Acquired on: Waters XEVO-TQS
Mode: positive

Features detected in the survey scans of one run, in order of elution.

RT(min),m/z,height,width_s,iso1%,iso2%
4.76,90.777,2.5e6,16,-,-
4.76,90.905,2.3e6,21,-,-
4.76,96.541,2.1e6,11,-,-
4.78,124.592,5.0e6,19,-,-
4.78,346.796,4.8e6,16,-,-
4.78,83.796,4.4e6,39,-,-
4.78,213.030,3.9e6,14,-,-
4.78,527.417,3.3e6,11,-,-
4.78,213.350,3.0e6,14,-,-
4.78,227.118,2.7e6,12,-,-
4.78,288.847,2.7e6,10,-,-
4.78,137.144,2.7e6,10,-,-
4.78,137.272,2.6e6,12,-,-
4.78,112.616,2.3e6,16,-,-
4.78,227.374,2.2e6,7,-,-
4.78,119.533,2.0e6,13,-,-
4.78,176.977,1.8e6,9,-,-
4.78,369.014,1.7e6,10,-,-
4.80,119.212,5.0e6,51,-,-
4.80,84.245,4.9e6,36,-,-
4.80,175.440,4.6e6,65,-,-
4.80,95.645,4.5e6,20,-,-
4.80,96.925,4.1e6,15,-,-
4.80,527.161,4.0e6,12,-,-
4.80,96.861,3.8e6,16,-,-
4.80,118.636,2.8e6,21,-,-
4.80,84.565,2.7e6,13,-,-
4.80,212.646,2.7e6,13,-,-
4.80,84.437,2.4e6,21,-,-
4.80,219.049,2.3e6,15,-,-
4.80,96.669,2.1e6,14,-,-
4.81,527.033,4.9e6,10,-,-
4.81,346.988,4.9e6,17,-,-
4.81,83.732,4.9e6,24,-,-
4.81,527.225,4.7e6,13,-,-
4.81,84.117,4.7e6,39,-,-
4.81,85.141,4.5e6,18,-,-
4.81,346.668,4.1e6,18,-,-
4.81,95.901,4.0e6,48,-,-
4.81,212.902,3.9e6,15,-,-
4.81,181.908,2.6e6,11,-,-
4.81,136.888,2.6e6,18,-,-
4.81,96.605,2.4e6,15,-,-
4.81,182.356,2.0e6,5,-,-
4.81,91.290,2.0e6,21,-,-
4.83,527.289,4.7e6,11,-,-
4.83,96.221,4.5e6,35,-,-
4.83,526.840,3.9e6,13,-,-
4.83,526.904,3.5e6,11,-,-
4.83,124.528,2.8e6,14,-,-
4.83,280.203,2.8e6,12,-,-
4.83,55.873,2.5e6,10,-,-
4.85,527.097,3.5e6,13,-,-
4.85,289.295,3.4e6,8,-,-
4.86,527.545,3.2e6,9,-,-
4.86,289.167,3.1e6,11,-,-
4.86,526.776,3.1e6,13,-,-
4.86,96.413,3.0e6,25,-,-
4.86,71.756,2.0e6,7,-,-
4.88,118.572,3.8e6,57,-,-
4.88,526.648,3.4e6,10,-,-
4.88,126.257,2.9e6,8,-,-
4.88,110.887,2.6e6,13,-,-
4.88,527.609,2.1e6,10,-,-
4.88,218.985,2.1e6,9,-,-
4.88,69.322,2.0e6,6,-,-
4.90,526.969,3.7e6,13,-,-
4.90,69.963,3.3e6,57,-,-
4.90,289.039,3.2e6,14,-,-
4.90,526.712,2.8e6,10,-,-
4.90,604.437,2.6e6,9,-,-
4.90,289.103,2.6e6,14,-,-
4.90,288.975,2.5e6,11,-,-
4.90,154.819,2.5e6,12,-,-
4.90,288.783,2.4e6,13,-,-
4.90,181.716,1.9e6,8,-,-
4.90,155.075,1.8e6,10,-,-
4.91,83.924,5.2e6,34,-,-
4.91,645.027,3.6e6,13,-,-
4.91,299.028,3.5e6,12,-,-
4.91,645.412,3.5e6,15,-,-
4.91,149.184,2.9e6,4,-,-
4.91,279.818,2.7e6,9,-,-
4.91,124.272,2.3e6,13,-,-
4.91,294.738,2.1e6,7,-,-
4.91,368.822,1.7e6,13,-,-
4.91,645.860,1.7e6,8,-,-
4.93,142.780,5.1e6,36,-,-
4.93,142.651,4.4e6,40,-,-
4.93,298.836,4.3e6,12,-,-
4.93,645.988,3.3e6,11,-,-
4.93,645.604,2.8e6,22,-,-
4.93,298.644,2.5e6,7,-,-
4.93,149.312,2.3e6,13,-,-
4.95,175.248,5.2e6,56,-,-
4.95,68.874,4.1e6,35,-,-
4.95,70.283,4.0e6,20,-,-
4.95,645.156,3.2e6,17,-,-
4.95,298.708,2.7e6,9,-,-
4.96,645.091,4.5e6,17,-,-
4.96,645.668,3.7e6,16,-,-
4.96,645.348,3.7e6,19,-,-
4.96,406.663,3.7e6,24,-,-
4.96,298.772,3.4e6,10,-,-
4.96,604.501,2.3e6,12,-,-
4.96,288.719,2.0e6,9,-,-
4.98,406.407,5.2e6,21,-,-
4.98,175.376,4.9e6,61,-,-
4.98,405.767,4.8e6,16,-,-
4.98,265.923,3.3e6,13,-,-
4.98,644.963,3.3e6,12,-,-
4.98,406.727,3.2e6,7,-,-
4.98,143.484,3.2e6,41,-,-
4.98,302.614,2.9e6,8,-,-
4.98,265.731,2.9e6,13,-,-
4.98,266.307,2.7e6,12,-,-
4.98,279.882,2.5e6,13,-,-
4.98,604.565,2.4e6,8,-,-
4.98,219.177,2.1e6,8,-,-
4.98,132.789,1.9e6,7,-,-
5.00,143.292,5.0e6,41,-,-
5.00,69.899,4.2e6,47,-,-
5.00,266.115,4.2e6,11,-,-
5.00,299.284,4.0e6,15,-,-
5.00,69.835,3.8e6,36,-,-
5.00,645.540,3.8e6,21,-,-
5.00,265.795,3.5e6,15,-,-
5.00,140.282,3.2e6,4,-,-
5.00,299.092,3.1e6,11,-,-
5.00,110.054,3.1e6,31,-,-
5.00,219.113,2.9e6,25,-,-
5.00,604.181,2.6e6,12,-,-
5.01,69.258,5.0e6,15,-,-
5.01,68.938,4.4e6,35,-,-
5.01,645.219,4.3e6,23,-,-
5.01,645.283,4.2e6,11,-,-
5.01,69.322,4.1e6,11,-,-
5.01,266.051,3.9e6,13,-,-
5.01,265.859,3.6e6,15,-,-
5.01,265.667,3.4e6,17,-,-
5.01,299.220,3.2e6,7,-,-
5.01,298.964,3.2e6,16,-,-
5.01,266.243,3.0e6,15,-,-
5.01,124.144,2.6e6,23,-,-
5.01,174.351,2.5e6,5,-,-
5.01,181.780,2.1e6,11,-,-
5.01,299.412,2.1e6,12,-,-
5.03,302.486,5.0e6,14,-,-
5.03,153.410,4.9e6,12,-,-
5.03,406.599,4.8e6,23,-,-
5.03,69.002,4.3e6,27,-,-
5.03,135.351,3.7e6,21,-,-
5.03,244.471,3.6e6,13,-,-
5.03,298.900,3.2e6,14,-,-
5.03,112.552,3.2e6,15,-,-
5.03,113.384,2.8e6,16,-,-
5.03,266.435,2.7e6,8,-,-
5.03,125.488,2.5e6,13,-,-
5.03,749.190,2.2e6,6,-,-
5.05,301.718,5.2e6,20,-,-
5.05,69.066,5.2e6,11,-,-
5.05,386.110,5.1e6,23,-,-
5.05,94.876,5.0e6,18,-,-
5.05,487.465,4.8e6,11,-,-
5.05,69.130,4.6e6,20,-,-
5.05,385.662,4.3e6,19,-,-
5.05,68.810,4.3e6,16,-,-
5.05,487.593,3.9e6,12,-,-
5.05,486.633,3.9e6,5,-,-
5.05,301.654,3.9e6,21,-,-
5.05,134.518,3.7e6,17,-,-
5.05,385.534,3.7e6,18,-,-
5.05,109.734,3.3e6,29,-,-
5.05,69.578,3.3e6,14,-,-
5.05,303.254,3.2e6,11,-,-
5.05,386.430,3.2e6,15,-,-
5.05,112.616,2.8e6,9,-,-
5.05,726.847,2.8e6,8,-,-
5.05,487.657,2.7e6,10,-,-
5.05,280.010,2.6e6,24,-,-
5.05,174.223,2.4e6,9,-,-
5.05,265.603,2.3e6,11,-,-
5.06,385.790,5.0e6,19,-,-
5.06,94.684,4.8e6,17,-,-
5.06,386.302,4.7e6,17,-,-
5.06,487.529,4.5e6,13,-,-
5.06,386.366,4.5e6,18,-,-
5.06,68.618,4.4e6,16,-,-
5.06,68.682,4.3e6,36,-,-
5.06,174.671,4.0e6,100,-,-
5.06,70.155,3.9e6,81,-,-
5.06,70.027,3.6e6,74,-,-
5.06,94.556,3.3e6,18,-,-
5.06,727.039,3.2e6,8,-,-
5.06,109.926,3.0e6,41,-,-
5.06,303.382,3.0e6,9,-,-
5.06,69.642,2.7e6,40,-,-
5.06,95.388,2.5e6,16,-,-
5.06,70.347,2.5e6,9,-,-
5.08,364.148,5.2e6,20,-,-
5.08,94.748,5.2e6,14,-,-
5.08,244.215,5.1e6,16,-,-
5.08,364.404,4.8e6,17,-,-
5.08,113.320,4.6e6,22,-,-
5.08,135.287,4.5e6,20,-,-
5.08,302.550,4.4e6,19,-,-
5.08,486.761,4.2e6,15,-,-
5.08,364.468,3.9e6,20,-,-
5.08,727.167,3.3e6,11,-,-
5.08,109.990,3.2e6,30,-,-
5.08,749.062,2.7e6,9,-,-
5.08,303.062,2.6e6,7,-,-
5.10,486.697,5.2e6,13,-,-
5.10,363.572,4.9e6,17,-,-
5.10,113.064,4.8e6,12,-,-
5.10,148.927,3.2e6,15,-,-
5.10,174.287,3.1e6,7,-,-
5.10,726.783,3.0e6,8,-,-
5.10,243.575,3.0e6,16,-,-
5.10,95.645,2.7e6,8,-,-
5.10,364.596,2.3e6,6,-,-
5.10,123.759,1.9e6,8,-,-
5.11,134.646,5.2e6,19,-,-
5.11,244.279,5.1e6,18,-,-
5.11,112.872,4.9e6,19,-,-
5.11,112.680,4.3e6,16,-,-
5.11,363.636,4.2e6,19,-,-
5.11,95.324,3.8e6,25,-,-
5.11,110.310,3.7e6,22,-,-
5.11,69.771,3.3e6,66,-,-
5.11,302.742,3.1e6,11,-,-
5.11,726.911,2.9e6,9,-,-
5.11,124.272,2.8e6,9,-,-
5.11,109.094,2.5e6,9,-,-
5.11,72.140,2.5e6,24,-,-
5.13,112.808,4.7e6,14,-,-
5.13,405.703,3.7e6,18,-,-
5.13,109.670,2.7e6,12,-,-
5.13,726.975,2.6e6,10,-,-
5.13,173.903,2.5e6,8,-,-
5.13,97.118,2.4e6,7,-,-
5.15,386.174,5.0e6,21,-,-
5.15,405.831,4.9e6,20,-,-
5.15,142.844,4.7e6,42,-,-
5.15,110.118,3.7e6,25,-,-
5.15,112.744,3.6e6,37,-,-
5.15,137.400,3.0e6,19,-,-
5.15,174.031,2.8e6,19,-,-
5.16,136.568,5.1e6,23,-,-
5.16,244.407,4.0e6,17,-,-
5.16,369.975,3.8e6,17,-,-
5.16,134.582,3.7e6,25,-,-
5.16,173.967,3.2e6,32,-,-
5.16,347.436,3.0e6,9,-,-
5.16,55.873,3.0e6,13,-,-
5.16,119.853,3.0e6,6,-,-
5.16,109.798,3.0e6,13,-,-
5.16,108.773,2.6e6,4,-,-
5.16,158.021,2.3e6,8,-,-
5.16,349.549,2.1e6,11,-,-
5.16,279.818,2.1e6,9,-,-
5.18,142.715,4.9e6,36,-,-
5.18,110.246,3.4e6,28,-,-
5.18,174.159,2.9e6,6,-,-
5.18,174.607,2.8e6,45,-,-
5.18,70.283,2.7e6,6,-,-
5.18,289.167,2.5e6,6,-,-
5.20,370.039,4.1e6,19,-,-
5.20,369.846,3.8e6,23,-,-
5.20,370.231,3.3e6,18,-,-
5.20,174.095,3.2e6,43,-,-
5.20,149.120,3.1e6,28,-,-
5.21,69.707,3.6e6,64,-,-
5.21,369.654,3.4e6,19,-,-
5.21,148.799,3.2e6,59,-,-
5.21,96.989,3.1e6,9,-,-
5.21,370.167,3.1e6,23,-,-
5.21,174.287,3.1e6,5,-,-
5.21,70.219,3.0e6,68,-,-
5.21,119.789,2.9e6,17,-,-
5.21,140.282,2.8e6,12,-,-
5.21,370.423,2.6e6,15,-,-
5.21,732.993,2.4e6,7,-,-
5.23,123.055,4.2e6,32,-,-
5.23,370.103,3.9e6,18,-,-
5.23,139.449,3.3e6,28,-,-
5.23,118.636,2.6e6,41,-,-
5.23,219.305,2.0e6,4,-,-
5.23,386.558,2.0e6,6,-,-
5.25,110.182,3.7e6,28,-,-
5.25,278.538,3.7e6,42,-,-
5.25,139.770,3.3e6,64,-,-
5.25,140.026,3.3e6,38,-,-
5.25,370.295,3.1e6,20,-,-
5.25,70.091,3.1e6,79,-,-
5.25,369.718,3.1e6,20,-,-
5.25,58.306,3.0e6,9,-,-
5.25,279.754,2.8e6,52,-,-
5.25,109.222,2.7e6,8,-,-
5.26,118.764,4.6e6,15,-,-
5.26,85.974,2.5e6,13,-,-
5.26,57.602,2.4e6,8,-,-
5.26,132.981,2.3e6,9,-,-
5.26,84.309,2.3e6,9,-,-
5.26,219.049,2.2e6,8,-,-
5.28,122.991,3.8e6,30,-,-
5.28,138.681,2.4e6,10,-,-
5.28,120.941,2.1e6,8,-,-
5.30,123.311,3.5e6,21,-,-
5.30,122.799,3.2e6,18,-,-
5.30,139.577,2.6e6,10,-,-
5.30,234.930,2.5e6,7,-,-
5.30,60.356,2.4e6,8,-,-
5.30,123.951,2.2e6,11,-,-
5.30,235.122,2.1e6,5,-,-
5.31,83.796,3.4e6,32,-,-
5.31,55.809,2.6e6,13,-,-
5.31,123.823,2.1e6,8,-,-
5.33,139.001,2.6e6,22,-,-
5.33,55.681,2.0e6,13,-,-
5.33,284.365,1.9e6,13,-,-
5.35,122.735,3.8e6,14,-,-
5.35,94.748,2.7e6,9,-,-
5.35,138.105,2.3e6,8,-,-
5.35,56.321,2.3e6,23,-,-
5.36,123.247,4.2e6,19,-,-
5.36,123.375,3.3e6,17,-,-
5.36,149.184,2.5e6,36,-,-
5.38,123.119,5.0e6,38,-,-
5.38,325.089,3.7e6,8,-,-
5.38,122.671,3.0e6,23,-,-
5.38,148.735,2.8e6,18,-,-
5.38,111.015,2.2e6,5,-,-
5.38,111.271,1.9e6,7,-,-
5.40,111.207,3.5e6,21,-,-
5.40,378.234,3.4e6,6,-,-
5.40,109.862,3.2e6,20,-,-
5.40,325.153,2.5e6,6,-,-
5.40,96.989,2.5e6,9,-,-
5.40,86.038,2.5e6,8,-,-
5.40,100.256,2.1e6,9,-,-
5.40,109.286,1.9e6,7,-,-
5.41,138.617,2.9e6,11,-,-
5.41,111.335,2.4e6,12,-,-
5.43,123.183,3.8e6,29,-,-
5.43,120.173,3.0e6,9,-,-
5.43,294.866,2.7e6,22,-,-
5.43,110.374,2.5e6,5,-,-
5.43,180.179,2.4e6,4,-,-
5.43,219.177,2.4e6,5,-,-
5.43,110.759,2.3e6,11,-,-
5.43,688.818,1.9e6,10,-,-
5.43,378.106,1.8e6,6,-,-
5.45,268.100,3.5e6,14,-,-
5.45,204.641,2.4e6,5,-,-
5.45,183.381,1.9e6,10,-,-
5.45,371.191,1.7e6,10,-,-
5.46,376.185,4.4e6,35,-,-
5.46,375.929,3.3e6,14,-,-
5.46,180.115,2.8e6,13,-,-
5.46,376.570,2.5e6,12,-,-
5.48,376.121,3.4e6,31,-,-
5.48,376.442,3.3e6,11,-,-
5.48,68.810,3.0e6,19,-,-
5.48,324.961,2.6e6,21,-,-
5.50,68.874,5.0e6,21,-,-
5.50,385.278,3.6e6,22,-,-
5.50,139.385,3.3e6,16,-,-
5.50,421.005,3.3e6,22,-,-
5.50,69.194,3.1e6,16,-,-
5.50,139.577,2.9e6,15,-,-
5.50,376.377,2.9e6,17,-,-
5.50,138.745,2.7e6,14,-,-
5.50,135.351,2.6e6,9,-,-
5.50,375.737,2.5e6,11,-,-
5.50,385.534,2.3e6,15,-,-
5.50,87.127,2.2e6,6,-,-
5.50,324.897,2.1e6,10,-,-
5.51,421.261,4.3e6,16,-,-
5.51,420.813,4.1e6,8,-,-
5.51,421.133,4.0e6,17,-,-
5.51,135.095,3.9e6,12,-,-
5.51,376.313,3.8e6,30,-,-
5.51,421.325,3.6e6,8,-,-
5.51,420.941,3.3e6,16,-,-
5.51,421.390,3.0e6,12,-,-
5.51,325.025,2.8e6,14,-,-
5.51,385.406,2.6e6,16,-,-
5.51,325.153,2.6e6,14,-,-
5.51,384.829,2.6e6,12,-,-
5.51,96.157,2.3e6,7,-,-
5.51,68.554,2.2e6,9,-,-
5.51,180.307,2.0e6,8,-,-
5.53,69.130,4.8e6,14,-,-
5.53,376.057,4.6e6,28,-,-
5.53,69.002,4.3e6,21,-,-
5.53,69.258,4.1e6,20,-,-
5.53,68.746,3.8e6,15,-,-
5.53,68.682,3.3e6,13,-,-
5.53,57.666,3.3e6,27,-,-
